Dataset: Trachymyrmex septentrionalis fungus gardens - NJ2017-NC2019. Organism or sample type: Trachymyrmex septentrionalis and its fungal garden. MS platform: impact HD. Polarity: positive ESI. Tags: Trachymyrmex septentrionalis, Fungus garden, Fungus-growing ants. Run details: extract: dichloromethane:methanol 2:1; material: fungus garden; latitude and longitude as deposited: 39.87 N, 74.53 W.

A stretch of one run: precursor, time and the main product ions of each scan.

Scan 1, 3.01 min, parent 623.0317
287.932 = 4, 289.929 = 6, 290.914 = 4, 291.926 = 4, 311.935 = 4, 329.946 = 4, 331.942 = 11, 351.951 = 8, 373.954 = 4, 393.963 = 21, 395.957 = 5, 413.970 = 13, 415.965 = 11, 455.983 = 17, 457.978 = 6, 475.989 = 20, 477.986 = 35, 478.983 = 4, 540.004 = 89, 541.005 = 11, 558.015 = 29, 623.031 = 100

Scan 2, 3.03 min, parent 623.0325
287.935 = 4, 289.930 = 6, 290.914 = 4, 291.925 = 5, 331.943 = 10, 351.952 = 8, 353.947 = 6, 373.957 = 4, 393.963 = 21, 413.971 = 11, 415.965 = 11, 455.982 = 18, 457.977 = 5, 475.990 = 18, 477.985 = 36, 478.983 = 4, 540.003 = 86, 541.006 = 11, 558.016 = 30, 623.032 = 100

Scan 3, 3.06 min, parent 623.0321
269.922 = 4, 287.933 = 4, 289.929 = 7, 290.913 = 4, 291.925 = 4, 329.947 = 4, 331.943 = 13, 351.950 = 8, 353.945 = 5, 373.956 = 4, 393.963 = 20, 413.970 = 13, 415.966 = 14, 455.982 = 20, 457.978 = 6, 475.990 = 20, 477.986 = 37, 478.983 = 4, 540.004 = 90, 541.007 = 11, 558.015 = 29, 623.032 = 100

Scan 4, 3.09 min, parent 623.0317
125.963 = 4, 269.921 = 4, 287.933 = 4, 289.929 = 6, 290.916 = 5, 329.946 = 4, 331.944 = 12, 333.938 = 4, 351.950 = 8, 353.947 = 4, 373.956 = 4, 393.962 = 20, 413.969 = 13, 415.965 = 13, 455.982 = 18, 457.976 = 6, 475.989 = 21, 477.985 = 34, 540.003 = 91, 541.006 = 10, 558.014 = 28, 623.031 = 100

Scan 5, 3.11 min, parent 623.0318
269.921 = 5, 287.934 = 4, 289.929 = 6, 290.913 = 5, 329.945 = 4, 331.944 = 11, 333.940 = 4, 351.951 = 9, 353.946 = 5, 373.955 = 5, 393.963 = 23, 413.970 = 15, 415.965 = 13, 455.982 = 20, 457.977 = 6, 475.990 = 21, 477.986 = 38, 478.985 = 4, 540.004 = 93, 541.007 = 11, 558.015 = 31, 623.032 = 100

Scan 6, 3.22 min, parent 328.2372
95.051 = 19, 112.081 = 10, 119.055 = 11, 123.050 = 7, 131.055 = 7, 140.079 = 14, 153.103 = 7, 154.093 = 11, 158.093 = 17, 166.102 = 10, 182.131 = 8, 184.112 = 9, 208.113 = 9, 225.130 = 11, 250.199 = 11, 252.179 = 80, 268.211 = 37, 270.192 = 100, 271.192 = 9, 292.214 = 29, 310.224 = 26, 328.242 = 16

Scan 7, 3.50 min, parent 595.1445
119.017 = 4, 147.017 = 100, 148.021 = 12, 165.029 = 5, 287.040 = 30, 288.045 = 6, 291.077 = 6, 557.293 = 2, 593.338 = 3

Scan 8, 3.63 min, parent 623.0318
125.962 = 4, 269.922 = 5, 287.932 = 4, 289.930 = 6, 290.913 = 4, 291.925 = 5, 329.947 = 4, 331.943 = 11, 351.951 = 8, 373.954 = 4, 393.964 = 19, 395.958 = 4, 413.970 = 12, 415.967 = 13, 455.982 = 19, 457.977 = 5, 475.989 = 20, 477.985 = 32, 540.004 = 91, 541.007 = 9, 558.015 = 28, 623.032 = 100

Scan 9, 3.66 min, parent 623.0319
269.922 = 4, 289.930 = 6, 311.936 = 4, 329.948 = 4, 331.943 = 11, 351.950 = 9, 353.947 = 4, 373.957 = 4, 393.963 = 21, 413.970 = 14, 415.966 = 13, 455.983 = 20, 457.978 = 6, 475.990 = 22, 477.986 = 37, 540.004 = 89, 541.006 = 10, 558.015 = 29, 623.032 = 100

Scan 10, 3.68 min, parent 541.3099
81.033 = 4, 125.031 = 5, 147.977 = 12, 184.052 = 7, 229.135 = 4, 243.087 = 5, 480.225 = 5, 483.261 = 4, 497.281 = 9, 521.288 = 5, 538.228 = 4, 538.301 = 5, 539.215 = 10, 539.289 = 25, 541.311 = 100

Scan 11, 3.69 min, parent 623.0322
269.921 = 4, 287.934 = 4, 289.930 = 6, 329.948 = 4, 331.943 = 12, 351.951 = 8, 353.945 = 5, 373.954 = 4, 393.962 = 24, 395.958 = 4, 413.970 = 15, 415.966 = 13, 455.983 = 19, 457.979 = 6, 475.990 = 23, 477.985 = 33, 478.983 = 4, 540.004 = 94, 541.006 = 10, 558.015 = 31, 559.017 = 4, 623.032 = 100

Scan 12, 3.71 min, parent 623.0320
269.921 = 5, 287.934 = 4, 289.930 = 8, 290.915 = 5, 291.925 = 5, 331.942 = 12, 333.939 = 4, 351.949 = 9, 353.945 = 5, 373.954 = 4, 393.963 = 23, 413.971 = 14, 415.966 = 12, 455.982 = 19, 457.977 = 6, 475.989 = 22, 477.985 = 35, 478.984 = 5, 540.004 = 95, 541.007 = 10, 558.016 = 30, 623.032 = 100

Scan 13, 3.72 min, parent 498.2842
109.070 = 4, 125.993 = 100, 159.091 = 7, 161.109 = 8, 163.086 = 4, 185.108 = 6, 187.123 = 4, 199.128 = 7, 208.044 = 4, 211.128 = 5, 233.136 = 5, 319.234 = 10, 337.241 = 22, 338.246 = 6, 353.238 = 8, 355.252 = 22, 356.256 = 5, 462.273 = 6, 480.275 = 11, 481.277 = 8, 495.256 = 4, 496.272 = 7

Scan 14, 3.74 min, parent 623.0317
125.962 = 5, 269.921 = 4, 287.934 = 4, 289.929 = 6, 290.915 = 4, 331.943 = 11, 351.950 = 8, 353.947 = 5, 373.955 = 4, 391.967 = 4, 393.963 = 22, 413.970 = 14, 415.965 = 13, 455.982 = 18, 457.978 = 5, 475.989 = 20, 477.984 = 37, 540.003 = 95, 541.006 = 10, 558.014 = 31, 623.031 = 100

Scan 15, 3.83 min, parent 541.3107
105.036 = 6, 133.072 = 4, 135.087 = 4, 151.046 = 4, 173.074 = 4, 187.091 = 4, 223.095 = 5, 269.136 = 5, 308.138 = 4, 377.125 = 4, 469.254 = 3, 497.321 = 78, 498.329 = 21, 499.317 = 4, 538.271 = 6, 539.252 = 10, 539.297 = 18, 541.309 = 100

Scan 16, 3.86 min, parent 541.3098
95.052 = 7, 121.071 = 7, 123.049 = 5, 137.030 = 6, 149.070 = 7, 184.046 = 4, 231.084 = 4, 305.139 = 4, 385.200 = 4, 481.289 = 4, 491.248 = 4, 495.280 = 4, 497.316 = 44, 498.324 = 12, 499.304 = 4, 502.246 = 4, 523.262 = 5, 538.244 = 4, 539.192 = 5, 539.296 = 29, 541.308 = 100

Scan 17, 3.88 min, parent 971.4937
145.020 = 5, 163.035 = 5, 247.155 = 5, 377.143 = 4, 435.321 = 24, 436.323 = 14, 453.332 = 100, 454.335 = 41, 455.335 = 7, 471.339 = 29, 473.361 = 4, 492.259 = 4, 519.325 = 5, 611.351 = 7, 622.030 = 5, 630.369 = 6, 647.378 = 4

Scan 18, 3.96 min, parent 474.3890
95.051 = 3, 107.053 = 2, 119.056 = 3, 121.070 = 5, 133.072 = 3, 135.090 = 3, 147.091 = 3, 159.091 = 4, 161.106 = 2, 175.088 = 3, 175.125 = 3, 177.139 = 2, 205.164 = 3, 206.168 = 6, 215.161 = 4, 232.187 = 4, 438.367 = 8, 439.375 = 3, 456.378 = 100, 457.381 = 38, 458.386 = 5, 474.386 = 18

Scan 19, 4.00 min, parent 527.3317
91.019 = 2, 125.029 = 2, 141.046 = 2, 145.075 = 2, 149.107 = 4, 185.079 = 2, 214.111 = 2, 225.107 = 2, 227.127 = 2, 229.132 = 2, 344.172 = 2, 469.251 = 2, 471.307 = 2, 483.340 = 2, 485.294 = 2, 507.275 = 2, 511.273 = 2, 524.254 = 2, 524.292 = 4, 525.276 = 7, 525.317 = 39, 527.331 = 100

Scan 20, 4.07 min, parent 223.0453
147.056 = 3, 150.996 = 5, 151.999 = 4, 160.027 = 4, 164.958 = 5, 169.010 = 12, 176.961 = 3, 190.979 = 61, 191.980 = 7, 192.976 = 7, 196.950 = 4, 207.012 = 68, 208.012 = 9, 208.992 = 100, 209.992 = 12, 210.991 = 3

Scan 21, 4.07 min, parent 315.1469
117.039 = 3, 133.072 = 5, 135.090 = 3, 140.080 = 3, 145.039 = 5, 149.070 = 3, 155.060 = 3, 157.041 = 9, 159.055 = 4, 171.057 = 12, 173.035 = 3, 185.072 = 4, 187.053 = 100, 188.056 = 9, 199.055 = 18, 200.058 = 3, 213.072 = 23, 214.074 = 3, 227.125 = 3, 269.139 = 5, 271.156 = 4, 315.148 = 5

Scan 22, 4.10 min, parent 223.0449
118.965 = 8, 119.055 = 8, 132.991 = 11, 190.978 = 76, 195.029 = 9, 203.051 = 16, 207.012 = 67, 208.014 = 9, 208.990 = 100, 209.993 = 15, 210.991 = 12

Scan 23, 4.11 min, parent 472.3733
95.051 = 7, 107.053 = 9, 119.056 = 7, 121.071 = 9, 123.087 = 6, 133.072 = 7, 135.089 = 6, 145.074 = 7, 159.092 = 8, 161.106 = 6, 173.110 = 9, 175.088 = 7, 175.126 = 6, 177.141 = 6, 187.127 = 7, 203.124 = 7, 237.149 = 5, 413.301 = 12, 454.363 = 100, 455.366 = 38, 470.361 = 7, 472.374 = 34

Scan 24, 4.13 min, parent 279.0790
119.057 = 3, 173.027 = 8, 191.070 = 2, 201.026 = 100, 202.033 = 8, 219.038 = 69, 220.042 = 6, 279.078 = 96

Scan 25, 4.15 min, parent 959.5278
140.991 = 22, 145.023 = 15, 159.003 = 12, 163.036 = 30, 177.015 = 10, 189.142 = 9, 203.160 = 23, 207.153 = 10, 217.178 = 10, 219.154 = 7, 221.172 = 7, 247.192 = 8, 321.070 = 11, 365.306 = 6, 383.322 = 7, 405.340 = 10, 423.356 = 100, 424.359 = 23, 441.367 = 87, 442.371 = 25, 599.394 = 19, 600.402 = 8

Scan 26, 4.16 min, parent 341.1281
95.053 = 8, 103.021 = 17, 105.037 = 14, 131.020 = 100, 145.037 = 14, 145.073 = 6, 164.995 = 33, 167.010 = 11, 173.036 = 19, 183.006 = 13, 199.050 = 7, 201.033 = 33, 203.050 = 14, 219.045 = 27, 221.061 = 23, 228.107 = 8, 240.216 = 26, 253.063 = 6, 269.065 = 61, 270.071 = 11, 295.113 = 7, 341.128 = 15

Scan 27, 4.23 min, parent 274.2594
70.026 = 2, 71.048 = 1, 81.032 = 1, 88.040 = 8, 91.019 = 1, 102.058 = 3, 103.063 = 1, 105.037 = 2, 106.054 = 10, 107.059 = 1, 135.050 = 1, 212.215 = 1, 230.230 = 4, 256.248 = 19, 257.249 = 4, 261.956 = 1, 274.260 = 100

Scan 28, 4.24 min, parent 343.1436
91.019 = 100, 92.022 = 9, 103.021 = 11, 105.037 = 57, 107.016 = 10, 131.020 = 58, 133.038 = 9, 133.074 = 9, 135.017 = 25, 164.994 = 62, 177.033 = 19, 183.005 = 24, 219.047 = 11, 237.072 = 36, 253.067 = 9, 255.086 = 53, 265.070 = 14, 267.049 = 9, 267.090 = 8, 269.065 = 27, 341.129 = 34, 343.146 = 29

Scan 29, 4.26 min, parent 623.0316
269.922 = 5, 287.933 = 4, 289.929 = 7, 291.924 = 4, 331.943 = 13, 333.939 = 4, 351.951 = 9, 353.947 = 5, 373.956 = 4, 393.962 = 23, 395.959 = 4, 413.970 = 13, 415.966 = 14, 455.982 = 17, 457.979 = 6, 475.989 = 20, 477.985 = 35, 478.981 = 5, 540.004 = 89, 541.006 = 9, 558.015 = 30, 623.032 = 100

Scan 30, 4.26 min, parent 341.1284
91.019 = 19, 103.021 = 19, 105.037 = 14, 122.976 = 10, 131.020 = 100, 148.997 = 36, 164.994 = 82, 167.009 = 40, 177.031 = 21, 183.006 = 36, 191.049 = 13, 193.028 = 10, 203.051 = 8, 219.046 = 10, 237.070 = 10, 241.067 = 12, 253.069 = 16, 255.083 = 8, 265.069 = 9, 269.066 = 40, 281.100 = 16, 341.127 = 63

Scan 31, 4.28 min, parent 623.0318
269.921 = 4, 289.931 = 7, 290.913 = 4, 291.926 = 4, 331.942 = 12, 351.950 = 9, 353.945 = 5, 373.956 = 4, 393.964 = 20, 413.970 = 13, 415.965 = 12, 455.983 = 17, 457.980 = 6, 475.989 = 18, 477.985 = 35, 540.004 = 95, 541.007 = 13, 558.015 = 30, 559.017 = 4, 623.032 = 100

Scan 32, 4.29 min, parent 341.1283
103.021 = 11, 105.037 = 7, 122.978 = 8, 131.020 = 100, 132.023 = 16, 148.997 = 41, 164.994 = 84, 167.010 = 32, 177.031 = 19, 183.006 = 27, 191.049 = 10, 193.026 = 12, 219.046 = 9, 223.058 = 8, 237.061 = 7, 253.070 = 22, 265.073 = 10, 269.065 = 46, 270.068 = 11, 281.102 = 18, 323.116 = 11, 341.127 = 58

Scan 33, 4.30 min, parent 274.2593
105.035 = 7, 235.151 = 5, 256.249 = 19, 257.256 = 5, 274.260 = 100

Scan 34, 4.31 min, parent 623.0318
125.962 = 4, 269.921 = 4, 289.930 = 6, 290.913 = 4, 329.948 = 4, 331.943 = 10, 333.938 = 4, 351.951 = 8, 353.946 = 5, 393.963 = 20, 395.958 = 4, 413.971 = 12, 415.965 = 12, 455.982 = 18, 457.979 = 6, 475.990 = 20, 477.985 = 34, 478.986 = 4, 540.004 = 85, 541.007 = 9, 558.015 = 28, 623.032 = 100

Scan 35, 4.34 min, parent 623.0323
269.921 = 5, 287.934 = 4, 289.929 = 5, 290.914 = 5, 331.943 = 10, 351.950 = 8, 353.946 = 5, 393.963 = 23, 413.970 = 14, 415.966 = 14, 455.982 = 17, 457.979 = 5, 475.989 = 22, 477.985 = 36, 478.984 = 4, 540.004 = 95, 541.007 = 13, 558.014 = 32, 623.032 = 100

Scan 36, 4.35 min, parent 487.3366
119.055 = 9, 121.071 = 6, 133.073 = 7, 135.089 = 9, 145.075 = 10, 159.092 = 8, 173.109 = 9, 175.124 = 13, 185.109 = 7, 187.127 = 10, 189.143 = 11, 205.138 = 20, 215.123 = 10, 233.136 = 13, 235.154 = 8, 370.238 = 7, 423.321 = 9, 441.332 = 28, 442.331 = 8, 469.323 = 12, 485.323 = 11, 487.337 = 100

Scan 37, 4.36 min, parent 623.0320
269.922 = 5, 289.929 = 7, 290.913 = 4, 329.948 = 4, 331.943 = 13, 333.938 = 4, 351.949 = 8, 353.946 = 4, 373.957 = 5, 393.963 = 23, 413.971 = 14, 415.966 = 12, 455.983 = 19, 457.980 = 6, 475.989 = 20, 477.985 = 34, 478.985 = 4, 540.004 = 88, 541.008 = 11, 558.015 = 30, 559.016 = 4, 623.031 = 100

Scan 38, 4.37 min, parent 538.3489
86.061 = 4, 104.074 = 18, 124.970 = 4, 184.051 = 100, 185.054 = 7, 337.264 = 2, 502.322 = 3, 520.335 = 21, 521.343 = 7

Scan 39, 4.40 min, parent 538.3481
104.074 = 13, 124.971 = 4, 184.051 = 100, 185.053 = 6, 520.338 = 13, 521.342 = 4

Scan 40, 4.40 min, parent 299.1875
93.036 = 2, 95.053 = 3, 105.038 = 6, 117.038 = 4, 119.055 = 8, 121.071 = 6, 129.041 = 5, 130.049 = 3, 131.056 = 9, 143.058 = 4, 145.074 = 100, 146.078 = 9, 147.090 = 9, 157.075 = 4, 169.077 = 13, 183.093 = 6, 185.110 = 3, 197.111 = 9, 211.129 = 2, 253.178 = 2, 284.166 = 7, 299.188 = 33

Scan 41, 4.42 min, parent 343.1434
91.019 = 100, 92.022 = 7, 105.037 = 60, 106.042 = 5, 133.035 = 7, 139.012 = 7, 151.010 = 4, 151.051 = 4, 163.014 = 5, 164.994 = 10, 167.009 = 6, 175.053 = 3, 193.065 = 8, 237.072 = 3, 253.068 = 7, 255.081 = 3, 269.067 = 5, 271.081 = 57, 272.086 = 9, 283.119 = 12, 325.135 = 6, 343.144 = 26

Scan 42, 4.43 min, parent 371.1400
81.033 = 7, 131.020 = 33, 135.014 = 9, 164.992 = 12, 176.995 = 100, 177.998 = 14, 180.990 = 6, 193.028 = 32, 195.007 = 15, 207.046 = 10, 209.023 = 18, 217.027 = 10, 235.046 = 7, 247.917 = 7, 281.066 = 49, 282.070 = 10, 297.098 = 34, 298.105 = 6, 299.080 = 30, 313.093 = 10, 351.167 = 6, 371.139 = 72

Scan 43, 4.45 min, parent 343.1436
91.019 = 100, 92.023 = 10, 103.021 = 8, 105.037 = 59, 106.042 = 5, 131.021 = 34, 132.024 = 5, 133.036 = 5, 139.011 = 9, 164.993 = 69, 183.007 = 23, 191.050 = 7, 193.064 = 5, 219.047 = 8, 253.069 = 8, 269.066 = 65, 270.068 = 12, 271.081 = 48, 283.120 = 8, 325.132 = 6, 341.128 = 12, 343.141 = 22

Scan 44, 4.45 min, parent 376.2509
125.039 = 3, 126.026 = 2, 131.019 = 2, 148.999 = 2, 161.107 = 2, 191.101 = 1, 208.124 = 4, 209.108 = 18, 210.108 = 3, 218.109 = 8, 219.091 = 3, 274.175 = 2, 275.159 = 11, 276.162 = 2, 292.187 = 33, 293.174 = 20, 294.177 = 3, 302.173 = 29, 303.178 = 9, 343.216 = 1, 358.240 = 5, 376.250 = 100

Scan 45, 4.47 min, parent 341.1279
91.019 = 32, 103.022 = 11, 105.037 = 17, 122.978 = 5, 131.020 = 65, 136.994 = 7, 164.993 = 94, 165.997 = 9, 176.995 = 14, 177.032 = 8, 183.006 = 35, 191.048 = 12, 201.034 = 5, 219.046 = 58, 220.048 = 8, 239.055 = 5, 241.069 = 5, 269.065 = 100, 270.069 = 19, 271.078 = 11, 323.117 = 21, 341.128 = 24

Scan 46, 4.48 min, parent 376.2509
98.942 = 4, 107.054 = 2, 125.041 = 3, 131.018 = 4, 135.052 = 2, 158.971 = 5, 191.097 = 4, 208.125 = 5, 209.109 = 23, 210.113 = 3, 218.107 = 11, 219.095 = 5, 274.185 = 3, 275.162 = 17, 286.157 = 3, 292.188 = 35, 293.173 = 20, 294.174 = 2, 302.173 = 36, 303.177 = 4, 358.243 = 4, 376.251 = 100

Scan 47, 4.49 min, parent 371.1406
91.018 = 11, 103.022 = 9, 131.020 = 64, 148.997 = 17, 164.993 = 21, 176.995 = 100, 193.028 = 51, 195.007 = 49, 196.013 = 8, 207.046 = 19, 209.024 = 22, 235.042 = 30, 253.068 = 22, 281.067 = 95, 282.068 = 13, 297.100 = 27, 299.079 = 54, 300.080 = 15, 311.113 = 10, 313.094 = 16, 339.110 = 15, 371.141 = 81

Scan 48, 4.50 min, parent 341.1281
103.022 = 12, 122.978 = 8, 131.021 = 58, 132.024 = 6, 136.996 = 5, 148.996 = 5, 164.994 = 100, 165.997 = 9, 176.995 = 16, 177.032 = 8, 183.007 = 30, 191.049 = 8, 201.034 = 5, 219.046 = 70, 220.051 = 9, 237.057 = 4, 241.067 = 6, 269.066 = 93, 270.070 = 16, 281.102 = 6, 323.116 = 19, 341.128 = 20

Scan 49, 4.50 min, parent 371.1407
103.020 = 10, 131.020 = 71, 176.995 = 100, 189.033 = 9, 193.028 = 37, 195.007 = 78, 205.030 = 9, 207.046 = 17, 209.024 = 14, 211.053 = 8, 235.045 = 13, 239.049 = 9, 247.917 = 10, 253.068 = 18, 281.068 = 91, 282.067 = 16, 283.074 = 8, 297.097 = 23, 299.079 = 62, 313.094 = 11, 339.112 = 10, 371.140 = 41

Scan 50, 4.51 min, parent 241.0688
80.996 = 4, 103.022 = 26, 104.025 = 3, 107.018 = 2, 131.021 = 23, 132.023 = 7, 135.014 = 2, 136.995 = 100, 138.000 = 4, 155.058 = 4, 163.013 = 5, 166.050 = 2, 167.061 = 9, 171.057 = 4, 177.047 = 3, 179.060 = 3, 195.059 = 4, 223.056 = 3, 226.044 = 3, 241.068 = 10

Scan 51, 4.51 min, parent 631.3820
131.006 = 3, 141.064 = 3, 151.085 = 4, 155.080 = 5, 163.122 = 3, 189.143 = 4, 191.119 = 3, 203.158 = 5, 205.140 = 3, 209.135 = 16, 210.139 = 4, 233.133 = 3, 249.129 = 12, 409.339 = 6, 423.320 = 4, 437.332 = 6, 469.325 = 57, 470.336 = 22, 511.334 = 6, 571.361 = 51, 572.360 = 22, 631.384 = 100

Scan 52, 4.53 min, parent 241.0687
79.016 = 4, 80.996 = 8, 103.021 = 30, 107.020 = 5, 107.053 = 3, 131.020 = 29, 136.995 = 100, 153.044 = 5, 163.016 = 5, 167.059 = 5, 181.043 = 3, 195.055 = 4, 223.058 = 3, 226.040 = 3, 241.070 = 3

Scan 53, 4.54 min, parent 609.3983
109.069 = 7, 111.051 = 8, 125.066 = 11, 127.082 = 23, 143.079 = 8, 151.087 = 9, 155.081 = 100, 156.084 = 12, 171.093 = 6, 193.136 = 7, 197.113 = 11, 209.135 = 9, 283.193 = 10, 301.203 = 20, 302.206 = 7, 315.219 = 10, 367.254 = 7, 435.321 = 7, 453.332 = 26, 454.332 = 8, 471.342 = 19, 472.344 = 10

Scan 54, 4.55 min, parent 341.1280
109.034 = 7, 131.020 = 15, 148.996 = 5, 164.994 = 27, 176.995 = 16, 177.032 = 9, 179.011 = 4, 183.006 = 6, 191.048 = 3, 201.034 = 5, 219.046 = 100, 220.050 = 9, 235.041 = 5, 237.058 = 12, 267.049 = 15, 268.057 = 4, 269.065 = 17, 281.102 = 4, 321.100 = 8, 323.115 = 15, 339.113 = 9, 341.128 = 10

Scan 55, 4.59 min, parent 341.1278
91.019 = 9, 131.020 = 17, 152.992 = 6, 164.994 = 46, 165.997 = 5, 176.995 = 8, 177.030 = 4, 183.007 = 8, 201.034 = 5, 219.046 = 100, 220.050 = 13, 237.058 = 32, 251.055 = 4, 267.049 = 10, 268.055 = 5, 269.066 = 62, 270.070 = 10, 321.100 = 12, 323.116 = 33, 324.120 = 8, 339.112 = 10, 341.127 = 47

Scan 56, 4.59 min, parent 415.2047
91.020 = 5, 103.024 = 2, 107.054 = 13, 109.067 = 3, 119.055 = 100, 120.058 = 8, 133.036 = 2, 135.052 = 12, 136.056 = 4, 145.073 = 2, 184.050 = 2

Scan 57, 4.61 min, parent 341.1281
91.019 = 10, 131.020 = 20, 152.993 = 8, 164.994 = 53, 176.994 = 12, 177.032 = 6, 179.012 = 5, 183.005 = 10, 201.034 = 5, 219.047 = 100, 220.049 = 15, 237.058 = 38, 238.059 = 6, 267.050 = 33, 268.055 = 5, 269.065 = 79, 270.069 = 12, 321.101 = 14, 323.117 = 43, 324.119 = 8, 339.110 = 20, 341.128 = 44

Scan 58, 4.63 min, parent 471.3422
95.052 = 28, 107.053 = 30, 119.055 = 34, 121.071 = 37, 133.073 = 50, 145.074 = 46, 147.091 = 29, 149.106 = 29, 159.092 = 43, 161.107 = 42, 173.108 = 31, 175.124 = 59, 177.139 = 30, 187.126 = 56, 189.142 = 38, 201.143 = 100, 203.158 = 24, 215.159 = 27, 219.157 = 31, 247.149 = 24, 325.131 = 27, 435.318 = 35

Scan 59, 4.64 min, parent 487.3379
119.055 = 6, 133.072 = 8, 135.089 = 6, 161.108 = 9, 173.109 = 8, 175.124 = 14, 187.125 = 13, 189.142 = 16, 199.127 = 6, 215.123 = 9, 217.139 = 8, 405.307 = 6, 423.320 = 7, 433.304 = 8, 441.331 = 8, 451.314 = 21, 452.317 = 6, 467.311 = 21, 468.317 = 6, 469.326 = 16, 485.321 = 100, 487.338 = 69

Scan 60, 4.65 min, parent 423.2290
114.097 = 6, 151.086 = 4, 184.051 = 17, 189.145 = 4, 197.111 = 4, 331.200 = 4, 421.257 = 3, 423.231 = 100

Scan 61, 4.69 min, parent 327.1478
91.020 = 100, 92.023 = 7, 103.021 = 5, 105.037 = 86, 106.041 = 7, 115.024 = 3, 131.021 = 5, 131.057 = 3, 147.017 = 3, 148.999 = 5, 161.037 = 6, 165.033 = 3, 175.051 = 5, 176.057 = 3, 177.068 = 7, 203.051 = 11, 204.053 = 3, 237.073 = 12, 255.085 = 10, 291.125 = 4, 309.136 = 15, 310.140 = 3

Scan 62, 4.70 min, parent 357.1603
91.019 = 100, 105.038 = 93, 107.015 = 8, 115.022 = 5, 133.036 = 9, 135.015 = 52, 147.055 = 4, 153.029 = 8, 175.052 = 11, 177.031 = 17, 179.008 = 6, 207.083 = 5, 233.063 = 5, 251.057 = 5, 265.109 = 6, 267.085 = 36, 268.090 = 8, 283.117 = 5, 285.096 = 38, 286.102 = 7, 339.150 = 5, 357.160 = 38

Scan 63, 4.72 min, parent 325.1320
91.019 = 34, 103.021 = 40, 105.038 = 34, 107.053 = 5, 129.041 = 9, 131.020 = 100, 132.025 = 7, 147.054 = 12, 148.997 = 17, 157.039 = 4, 160.026 = 9, 160.997 = 5, 161.034 = 5, 163.014 = 9, 167.010 = 15, 175.052 = 19, 203.050 = 58, 204.052 = 6, 221.062 = 24, 253.069 = 6, 307.120 = 30, 308.124 = 5
